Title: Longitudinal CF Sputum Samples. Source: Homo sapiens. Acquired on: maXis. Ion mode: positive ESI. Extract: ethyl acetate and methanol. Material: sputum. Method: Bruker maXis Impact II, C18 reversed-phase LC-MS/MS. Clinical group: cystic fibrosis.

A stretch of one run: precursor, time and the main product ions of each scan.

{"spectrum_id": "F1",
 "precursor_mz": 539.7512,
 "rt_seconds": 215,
 "msms": {"136.0714": 20.7, "152.0711": 10.4, "159.0874": 37.8, "166.0799": 20.7, "188.0664": 100.0, "189.0698": 18.5, "197.1306": 16.0, "205.0975": 40.9, "211.1388": 18.2, "229.1540": 12.2, "235.1179": 20.6, "249.1205": 18.4, "263.1321": 13.4, "277.1185": 13.7, "279.1332": 11.1, "279.1747": 10.1, "286.1705": 16.8, "297.1532": 15.4, "345.1672": 18.2, "381.1584": 40.4, "386.1590": 13.9, "415.2244": 15.1, "474.2108": 12.9, "492.2246": 22.8, "515.2109": 10.8, "534.7936": 10.0, "537.2549": 14.1, "537.7256": 13.6}}

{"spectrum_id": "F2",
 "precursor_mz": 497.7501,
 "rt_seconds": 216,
 "msms": {"110.0629": 29.5, "116.0661": 18.8, "118.0815": 28.7, "120.0759": 100.0, "129.0969": 22.5, "136.0709": 80.2, "157.0570": 19.3, "165.0513": 34.4, "173.0930": 23.2, "173.1301": 28.3, "182.0774": 32.3, "187.1047": 54.6, "198.0706": 20.9, "218.0943": 16.5, "233.1121": 35.2, "233.1632": 15.5, "263.1019": 17.1, "326.1646": 18.4, "334.1681": 38.6, "350.1354": 15.7, "356.2399": 24.1, "358.1866": 19.8, "393.7008": 40.8, "407.7053": 23.9, "408.2021": 16.2, "439.2049": 20.2, "440.2424": 17.1, "469.7159": 15.9}}

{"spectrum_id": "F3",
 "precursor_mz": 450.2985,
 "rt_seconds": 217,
 "msms": {"86.0902": 17.5, "87.0515": 14.6, "120.0773": 16.5, "121.0794": 9.0, "129.0978": 18.1, "143.1142": 35.7, "144.1192": 9.4, "171.1138": 9.9, "173.1273": 100.0, "174.1320": 19.0, "185.0924": 9.9, "187.1055": 14.9, "195.1086": 14.3, "201.1193": 22.1, "212.1366": 8.5, "215.1399": 9.1, "229.1518": 9.6, "243.1251": 10.1, "246.1836": 11.4, "248.1299": 9.7, "254.1610": 22.0, "258.1471": 9.6, "328.6987": 9.7, "353.2139": 12.5, "370.2792": 11.2, "384.1925": 11.3, "404.1908": 11.6, "450.3017": 12.3}}

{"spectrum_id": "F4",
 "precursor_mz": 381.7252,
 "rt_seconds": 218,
 "msms": {"89.0555": 66.4, "120.0764": 25.9, "121.0853": 13.1, "131.0684": 11.2, "133.0816": 100.0, "144.0776": 12.3, "159.0905": 13.2, "166.0947": 11.2, "177.1082": 42.2, "178.1100": 15.7, "185.0986": 12.5, "196.0927": 14.0, "207.0523": 20.4, "218.0979": 18.8, "223.1304": 11.3, "228.1698": 11.1, "233.0708": 12.3, "240.1081": 15.2, "252.0907": 15.8, "261.1004": 11.2, "268.0925": 14.0, "271.1343": 17.8, "277.0940": 33.1, "279.1088": 11.2, "306.1521": 17.0, "337.1417": 12.8, "359.1873": 33.5, "365.1528": 29.5}}

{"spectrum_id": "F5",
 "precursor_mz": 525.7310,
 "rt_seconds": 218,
 "msms": {"101.1062": 15.7, "104.0479": 22.7, "120.0742": 19.9, "129.0986": 83.2, "130.0609": 34.5, "130.0989": 15.7, "142.0601": 18.5, "159.0866": 52.6, "171.0769": 17.0, "201.1171": 20.8, "225.0648": 18.0, "229.1128": 26.0, "240.1317": 34.0, "243.1678": 18.3, "256.1050": 28.3, "260.1976": 57.2, "273.1324": 100.0, "274.1348": 34.8, "284.1057": 17.3, "301.1298": 28.7, "383.2755": 30.5, "399.1272": 19.4, "460.1864": 19.0, "496.3503": 20.9, "508.7109": 26.4, "509.2082": 17.2, "517.2202": 29.3, "525.7386": 35.1}}

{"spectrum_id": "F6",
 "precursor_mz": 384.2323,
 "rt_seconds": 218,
 "msms": {"89.0568": 62.8, "101.0515": 18.9, "110.0677": 34.5, "131.0642": 29.9, "133.0821": 59.0, "134.0855": 32.6, "144.0740": 33.1, "152.0638": 24.7, "159.0880": 47.0, "177.1108": 100.0, "186.0882": 20.4, "194.1258": 24.3, "221.1350": 25.0, "227.0581": 18.3, "250.1650": 24.3, "261.0881": 22.9, "272.1546": 18.9, "293.1592": 20.8, "299.1669": 23.7, "321.1943": 23.5, "332.1239": 18.9, "348.6515": 28.5, "359.6933": 34.3, "381.1917": 65.3, "381.6973": 33.3, "382.1964": 42.4}}

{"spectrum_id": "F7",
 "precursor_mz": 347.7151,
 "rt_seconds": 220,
 "msms": {"86.0904": 33.8, "110.0679": 97.9, "113.0667": 8.7, "120.0759": 9.4, "132.0972": 19.6, "136.0707": 11.0, "137.0718": 9.3, "138.0613": 9.8, "138.0898": 9.1, "178.1357": 29.2, "201.1201": 15.0, "209.0968": 11.9, "213.1245": 12.3, "223.1505": 50.0, "224.1537": 17.5, "233.1359": 21.5, "234.1198": 19.1, "242.1462": 11.3, "251.1461": 100.0, "252.1490": 19.5, "253.1550": 9.2, "268.1796": 14.5, "286.1499": 16.5, "302.1596": 44.8, "316.1754": 11.7, "344.1688": 38.8, "345.1863": 10.9, "346.1726": 8.9}}

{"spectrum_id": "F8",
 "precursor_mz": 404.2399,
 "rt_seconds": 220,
 "msms": {"89.0512": 19.2, "133.0820": 100.0, "136.0712": 18.7, "141.0937": 18.1, "159.0935": 27.1, "166.0819": 19.8, "173.1057": 18.5, "175.0918": 19.2, "177.1078": 68.6, "183.1478": 29.5, "187.0830": 28.8, "187.1327": 23.0, "188.0677": 18.5, "189.0667": 21.5, "239.1628": 22.6, "240.1234": 22.6, "246.1214": 49.0, "268.0951": 19.6, "283.1740": 18.7, "293.9537": 30.3, "307.0988": 20.0, "311.2075": 18.5, "332.6884": 26.4, "359.2050": 20.4, "382.2010": 20.4, "384.1788": 20.8, "393.2010": 20.2, "401.2187": 26.9}}

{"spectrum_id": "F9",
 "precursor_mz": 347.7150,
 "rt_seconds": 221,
 "msms": {"84.0381": 14.1, "86.0925": 23.2, "110.0666": 50.3, "120.0482": 6.5, "120.0757": 13.6, "136.0695": 9.4, "144.0376": 7.0, "160.0406": 8.5, "166.0541": 7.3, "174.0493": 9.4, "178.1315": 31.6, "179.1352": 8.4, "201.1151": 7.2, "203.1363": 7.0, "214.0715": 7.2, "214.9402": 7.9, "223.1533": 83.3, "233.1390": 27.8, "242.1470": 7.1, "251.1477": 100.0, "252.1527": 12.3, "268.1733": 15.5, "271.1780": 9.7, "286.1452": 8.3, "302.1556": 24.5, "304.1618": 8.9, "316.1690": 10.1, "344.1732": 27.7}}

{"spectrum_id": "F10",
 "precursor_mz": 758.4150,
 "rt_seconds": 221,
 "msms": {"185.1588": 7.6, "187.1049": 100.0, "188.1084": 12.1, "213.1540": 12.1, "288.1515": 18.9, "401.2380": 5.0, "558.2964": 12.3, "558.8184": 4.9, "559.7987": 5.1, "605.8663": 4.3, "608.8223": 4.3, "614.8462": 9.9, "615.3470": 9.0, "643.3547": 6.4, "651.3604": 4.2, "651.8670": 4.9, "656.3701": 7.5, "656.8547": 5.5, "665.3710": 16.6, "665.8771": 15.8, "666.3583": 5.8, "701.3506": 6.0, "749.4159": 8.5, "749.9017": 6.9, "752.7063": 4.4, "755.9028": 4.6, "756.3741": 5.4, "756.7147": 9.7}}

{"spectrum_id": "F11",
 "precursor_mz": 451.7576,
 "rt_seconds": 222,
 "msms": {"86.0931": 4.8, "89.0541": 5.2, "112.0814": 4.9, "118.0848": 3.5, "120.0771": 9.3, "132.0765": 3.5, "143.0410": 3.9, "157.0961": 3.8, "173.1262": 100.0, "174.1284": 11.6, "185.0955": 8.0, "201.1199": 15.9, "212.1358": 6.7, "237.1301": 15.0, "254.1568": 14.8, "255.1652": 7.4, "279.1705": 3.7, "302.1691": 13.8, "343.1598": 4.3, "351.6985": 19.5, "356.2029": 5.5, "373.2318": 9.0, "384.2035": 5.5, "385.2216": 4.2, "399.2341": 3.7, "401.2262": 17.2, "417.2422": 5.4, "450.2387": 6.0}}

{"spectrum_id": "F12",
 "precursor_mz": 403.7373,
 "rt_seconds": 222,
 "msms": {"84.0781": 23.4, "87.0398": 15.0, "89.0554": 45.2, "90.0595": 17.1, "121.0808": 19.1, "133.0826": 100.0, "136.0710": 25.5, "145.0989": 16.5, "157.1362": 18.0, "166.0851": 15.5, "167.0893": 18.0, "175.0931": 25.8, "177.1107": 46.0, "178.1182": 15.0, "179.1358": 15.9, "182.0759": 23.6, "226.1450": 21.2, "237.0991": 17.0, "239.1453": 20.9, "249.0927": 20.1, "279.1740": 15.3, "287.1415": 16.2, "309.1917": 25.5, "310.1373": 16.5, "311.1264": 15.2, "321.2153": 15.6, "327.1941": 16.2, "372.1916": 15.0}}

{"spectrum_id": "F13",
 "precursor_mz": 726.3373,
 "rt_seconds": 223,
 "msms": {"118.0814": 4.8, "129.0986": 3.8, "132.0947": 3.8, "186.1714": 5.6, "187.1015": 7.4, "226.1161": 10.5, "229.1512": 8.6, "292.0970": 4.4, "294.1802": 4.6, "356.1638": 4.4, "373.1687": 4.2, "390.1871": 3.9, "486.3195": 4.3, "496.1810": 4.2, "542.2272": 4.0, "556.2498": 4.5, "585.2502": 4.7, "613.3630": 7.5, "650.2878": 3.9, "665.7021": 3.9, "668.2231": 4.5, "670.7582": 4.3, "673.0902": 4.6, "717.8372": 9.0, "723.3487": 5.1, "723.6995": 8.4, "723.8677": 5.8, "726.3403": 100.0}}

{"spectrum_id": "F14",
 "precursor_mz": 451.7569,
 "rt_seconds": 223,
 "msms": {"86.0905": 8.9, "87.0516": 3.0, "118.0829": 3.3, "120.0763": 6.8, "173.1254": 100.0, "174.1290": 5.0, "185.1050": 3.7, "195.1093": 3.4, "201.1203": 11.6, "202.0806": 3.0, "202.1197": 2.9, "230.0762": 5.4, "236.1444": 2.9, "237.1311": 8.3, "254.1591": 25.9, "259.1536": 2.8, "279.1664": 3.8, "293.1573": 5.4, "302.1684": 11.6, "351.6968": 11.7, "352.2001": 3.7, "373.2335": 7.2, "384.2034": 6.5, "401.2289": 16.1, "402.2336": 3.4, "417.2463": 3.5, "449.2346": 4.5, "450.2399": 6.7}}

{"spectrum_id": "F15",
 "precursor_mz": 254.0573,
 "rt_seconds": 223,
 "msms": {"80.0438": 16.5, "92.0417": 22.5, "93.0493": 15.3, "95.0835": 11.1, "108.0399": 100.0, "108.0617": 10.9, "110.0555": 10.9, "115.9966": 8.8, "119.0562": 10.4, "145.0595": 5.4, "147.0734": 9.0, "156.0052": 11.5, "159.0770": 6.3, "160.0863": 16.9, "160.9931": 8.0}}

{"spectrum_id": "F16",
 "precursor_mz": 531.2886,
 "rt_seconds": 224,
 "msms": {"84.0412": 6.5, "118.0799": 8.7, "120.0777": 20.4, "121.0808": 7.6, "143.1134": 9.5, "167.0812": 6.5, "201.1242": 9.5, "213.1640": 7.2, "215.1354": 100.0, "216.1445": 11.5, "217.1378": 9.1, "227.1088": 7.1, "276.0372": 47.9, "300.1545": 9.0, "313.1571": 9.5, "314.1389": 7.7, "346.1914": 6.0, "362.2070": 24.3, "378.1844": 7.1, "385.1057": 6.1, "403.2044": 8.6, "410.2188": 12.1, "415.1656": 6.0, "442.2140": 8.5, "467.8758": 6.5, "469.2532": 7.0, "518.2820": 6.9, "522.7870": 8.4}}

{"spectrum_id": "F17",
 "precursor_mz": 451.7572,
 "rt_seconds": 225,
 "msms": {"86.0906": 8.2, "128.1035": 2.9, "173.1251": 100.0, "174.1272": 10.9, "185.0978": 6.5, "194.1268": 3.5, "195.1087": 2.0, "201.1199": 11.0, "236.1456": 2.7, "237.1311": 11.5, "254.1590": 22.5, "255.1596": 3.3, "279.1606": 3.1, "293.1598": 5.7, "302.1683": 9.0, "332.1685": 2.1, "342.6929": 2.3, "351.6974": 14.5, "352.2000": 5.2, "356.2072": 2.4, "373.2320": 7.2, "384.2026": 7.8, "401.2266": 13.8, "402.2329": 2.8, "449.2410": 4.2, "450.2406": 2.9}}

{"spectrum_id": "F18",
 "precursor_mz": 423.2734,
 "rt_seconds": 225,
 "msms": {"89.0547": 15.8, "101.0649": 22.5, "110.0681": 28.4, "124.0734": 18.0, "133.0821": 85.0, "146.0861": 15.9, "174.0606": 12.0, "177.1079": 33.7, "184.0954": 11.6, "188.0678": 100.0, "188.0960": 14.8, "189.0728": 14.7, "201.1188": 33.5, "205.0941": 33.2, "211.0831": 12.5, "233.0703": 13.2, "239.1456": 18.4, "240.0999": 19.1, "258.1082": 11.3, "283.1795": 12.9, "302.0933": 17.9, "316.8186": 12.2, "323.2061": 14.3, "368.1549": 20.7, "403.2102": 16.4, "409.1239": 11.2, "413.1416": 11.6, "421.2279": 15.5}}

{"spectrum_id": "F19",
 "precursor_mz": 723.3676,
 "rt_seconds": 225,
 "msms": {"185.1620": 100.0, "207.1101": 9.8, "213.1561": 88.5, "214.1649": 13.9, "229.1578": 17.9, "243.1332": 21.2, "272.1687": 17.8, "300.1895": 19.7, "303.1268": 13.9, "354.1732": 9.6, "488.2671": 10.5, "517.2014": 11.3, "566.2549": 9.7, "596.3323": 9.5, "646.6354": 24.0, "652.3176": 15.9, "665.6063": 9.8, "710.8695": 10.0, "711.3729": 12.0, "717.0295": 15.1, "717.3630": 17.4, "717.6881": 11.0, "718.0219": 11.0, "720.3987": 11.2, "721.0463": 10.5, "721.3845": 10.1, "721.7713": 10.5, "723.3675": 88.0}}

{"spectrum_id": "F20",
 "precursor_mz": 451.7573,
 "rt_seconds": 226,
 "msms": {"86.0914": 7.9, "118.0823": 4.4, "128.1023": 4.1, "173.1253": 100.0, "174.1281": 10.0, "185.0988": 6.6, "195.1104": 2.5, "201.1200": 10.5, "205.1137": 2.3, "237.1324": 14.0, "254.1590": 24.2, "255.1605": 3.5, "279.1638": 4.0, "293.1616": 3.9, "302.1700": 10.2, "332.1675": 3.0, "342.6924": 2.4, "351.7003": 14.3, "352.2003": 4.4, "356.2081": 2.7, "373.2331": 7.7, "384.2018": 8.8, "385.2078": 3.1, "401.2300": 15.2, "402.2296": 3.9, "429.2224": 2.3, "449.2382": 4.2, "450.2433": 4.2}}

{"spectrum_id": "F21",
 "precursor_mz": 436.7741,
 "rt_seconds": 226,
 "msms": {"75.0545": 9.3, "89.0538": 26.4, "102.0479": 13.5, "129.0980": 17.0, "130.0624": 9.5, "133.0816": 100.0, "136.0717": 21.5, "155.1181": 10.9, "167.0780": 10.7, "177.1071": 25.6, "182.0778": 12.4, "188.1019": 16.0, "221.1334": 12.4, "229.1588": 12.9, "239.1433": 19.0, "271.1835": 12.1, "276.0938": 9.4, "283.1706": 9.7, "301.7019": 13.3, "341.1024": 9.6, "371.2089": 9.8, "377.0895": 11.7, "378.1872": 10.5, "379.6607": 9.5, "396.1619": 9.6, "406.1933": 11.1, "416.9205": 12.2, "423.1908": 9.9}}

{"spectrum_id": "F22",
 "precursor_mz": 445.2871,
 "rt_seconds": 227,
 "msms": {"89.0519": 18.0, "102.0665": 8.0, "120.0784": 18.2, "131.0633": 8.0, "133.0813": 100.0, "141.0188": 6.8, "144.0725": 10.0, "173.1277": 12.2, "177.1106": 20.6, "185.1279": 6.9, "185.1580": 11.2, "186.0844": 7.4, "187.0800": 8.0, "201.1345": 8.9, "212.1396": 6.6, "218.0892": 6.8, "223.1538": 6.6, "224.0968": 7.4, "232.1271": 8.1, "239.1485": 7.6, "265.1683": 8.3, "283.1740": 16.1, "312.1332": 7.2, "331.1934": 6.7, "347.1625": 6.9, "368.1590": 7.7, "387.2361": 6.5, "396.7029": 6.9}}

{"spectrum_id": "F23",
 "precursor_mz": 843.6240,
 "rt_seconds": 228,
 "msms": {"132.0926": 1.2, "204.0858": 1.2, "230.1777": 1.1, "267.1323": 1.2, "293.1364": 1.1, "404.7563": 1.4, "416.2428": 1.2, "447.7401": 1.1, "538.5550": 1.3, "546.2355": 1.1, "679.3165": 1.0, "728.4406": 1.1, "744.3823": 1.4, "749.2412": 1.4, "765.1305": 1.4, "783.6495": 1.2, "790.0025": 1.3, "794.2914": 1.1, "821.8257": 1.2, "830.6255": 1.1, "839.1575": 1.1, "840.7538": 1.2, "840.8918": 1.7, "841.4116": 1.1, "841.6122": 1.1, "841.8983": 1.2, "843.6249": 100.0}}

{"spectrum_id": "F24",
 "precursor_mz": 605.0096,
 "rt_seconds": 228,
 "msms": {"102.0489": 6.3, "129.0964": 16.8, "159.0861": 8.0, "160.0909": 7.4, "201.1169": 12.7, "215.1156": 6.2, "226.1172": 18.3, "229.1492": 6.5, "371.1687": 6.4, "377.1385": 6.1, "386.1816": 13.2, "473.6862": 8.1, "515.2242": 6.9, "531.9642": 7.3, "537.6522": 9.1, "538.6251": 7.8, "548.2767": 6.7, "557.2784": 7.6, "565.9925": 7.5, "566.3312": 10.2, "570.0001": 8.2, "571.3011": 7.7, "588.3723": 8.2, "597.7682": 5.8, "600.3172": 8.9, "602.7988": 26.0, "603.3017": 17.3, "605.0102": 100.0}}

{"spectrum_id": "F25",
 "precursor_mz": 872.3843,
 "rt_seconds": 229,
 "msms": {"136.0699": 6.0, "205.1145": 6.8, "223.1095": 4.5, "274.0967": 4.4, "501.1834": 4.5, "551.2504": 4.1, "755.3170": 4.9, "787.8118": 5.3, "792.6377": 4.3, "798.6832": 5.0, "812.8465": 4.3, "813.9946": 4.1, "823.3097": 4.6, "832.3990": 6.2, "843.8336": 4.5, "844.1451": 4.5, "844.3801": 5.0, "849.2825": 4.7, "852.3062": 4.2, "852.8531": 7.6, "855.5253": 4.8, "856.6081": 6.0, "860.9079": 4.8, "869.8819": 12.4, "869.9453": 9.9, "870.1349": 11.3, "870.3448": 5.9, "872.3740": 100.0}}

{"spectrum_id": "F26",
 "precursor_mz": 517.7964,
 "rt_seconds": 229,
 "msms": {"102.0493": 37.6, "120.0781": 54.4, "129.0967": 47.7, "136.0722": 15.5, "159.0886": 13.4, "173.1278": 100.0, "174.1297": 13.3, "177.0949": 12.4, "183.1425": 13.5, "201.0831": 88.9, "201.1206": 73.8, "205.0942": 20.2, "213.1578": 12.9, "219.0955": 38.4, "228.1685": 19.5, "233.1618": 16.8, "242.1505": 16.5, "243.1321": 15.4, "277.1148": 19.8, "341.2141": 17.2, "361.2157": 12.2, "394.7590": 19.9, "433.4717": 15.3, "469.3079": 18.1, "473.2787": 27.2, "499.3146": 18.2, "507.4916": 14.1, "515.2342": 16.5}}

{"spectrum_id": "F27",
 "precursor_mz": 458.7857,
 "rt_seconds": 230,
 "msms": {"80.0476": 10.3, "88.0364": 11.3, "117.0858": 15.5, "120.0745": 15.9, "129.0983": 20.3, "132.0987": 13.9, "133.0813": 100.0, "134.0845": 12.6, "136.0688": 10.0, "165.0531": 10.3, "177.1071": 48.2, "179.1294": 10.1, "187.1367": 16.7, "188.0882": 17.7, "199.2162": 10.2, "201.1201": 13.2, "231.1705": 20.8, "239.1564": 12.1, "245.1817": 14.0, "283.1682": 22.9, "334.1847": 12.8, "346.1728": 10.1, "347.1600": 11.8, "352.6945": 10.6, "388.1871": 12.3, "404.8255": 11.3, "413.1950": 12.5, "455.2110": 14.2}}

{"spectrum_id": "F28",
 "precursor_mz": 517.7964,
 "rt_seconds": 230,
 "msms": {"84.0388": 21.4, "102.0490": 34.7, "120.0754": 90.3, "121.0780": 9.9, "129.0987": 25.1, "136.0736": 16.3, "155.0759": 12.0, "173.1257": 93.3, "174.1285": 11.4, "177.0974": 19.2, "201.0835": 100.0, "201.1199": 61.6, "202.0860": 21.2, "202.1234": 10.5, "205.0941": 12.6, "215.1371": 10.8, "219.0954": 21.6, "228.1702": 14.9, "242.1486": 10.7, "300.1869": 17.2, "366.1688": 10.7, "370.2454": 14.0, "389.2136": 10.6, "398.2405": 10.9, "469.3122": 15.2, "473.2713": 9.4, "481.3126": 10.4, "489.3123": 11.3}}

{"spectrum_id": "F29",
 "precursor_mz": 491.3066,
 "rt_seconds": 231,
 "msms": {"133.0807": 92.0, "137.0688": 30.3, "157.1046": 28.4, "158.0636": 35.2, "166.0891": 31.1, "177.1098": 34.9, "188.0911": 31.5, "197.1287": 45.9, "201.0818": 29.8, "203.1343": 57.3, "221.1406": 100.0, "225.0990": 35.9, "232.1755": 38.6, "244.0859": 31.8, "253.1717": 28.9, "256.1303": 41.5, "263.0995": 34.0, "263.1385": 50.0, "279.1722": 32.8, "284.1275": 90.5, "327.1677": 30.8, "344.1380": 31.5, "355.2734": 50.5, "361.1695": 28.9, "362.2016": 42.2, "383.2734": 58.0, "443.0331": 32.3, "482.2936": 33.0}}

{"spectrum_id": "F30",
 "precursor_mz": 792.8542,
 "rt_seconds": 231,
 "msms": {"130.0993": 7.4, "157.1064": 6.2, "215.1390": 7.1, "229.1525": 100.0, "230.1563": 14.4, "243.1124": 7.2, "378.2159": 6.7, "455.1730": 8.0, "559.2236": 7.5, "560.2208": 9.4, "595.7296": 6.1, "614.2914": 6.6, "628.3162": 14.2, "629.3228": 9.6, "631.2502": 8.1, "637.7859": 7.4, "670.2469": 7.4, "674.2945": 6.7, "699.2411": 6.7, "700.2441": 10.7, "713.9839": 7.1, "724.3635": 7.3, "744.2504": 7.4, "781.2845": 6.4, "789.4036": 14.9, "790.4151": 20.4, "791.3132": 7.8, "792.8548": 8.5}}
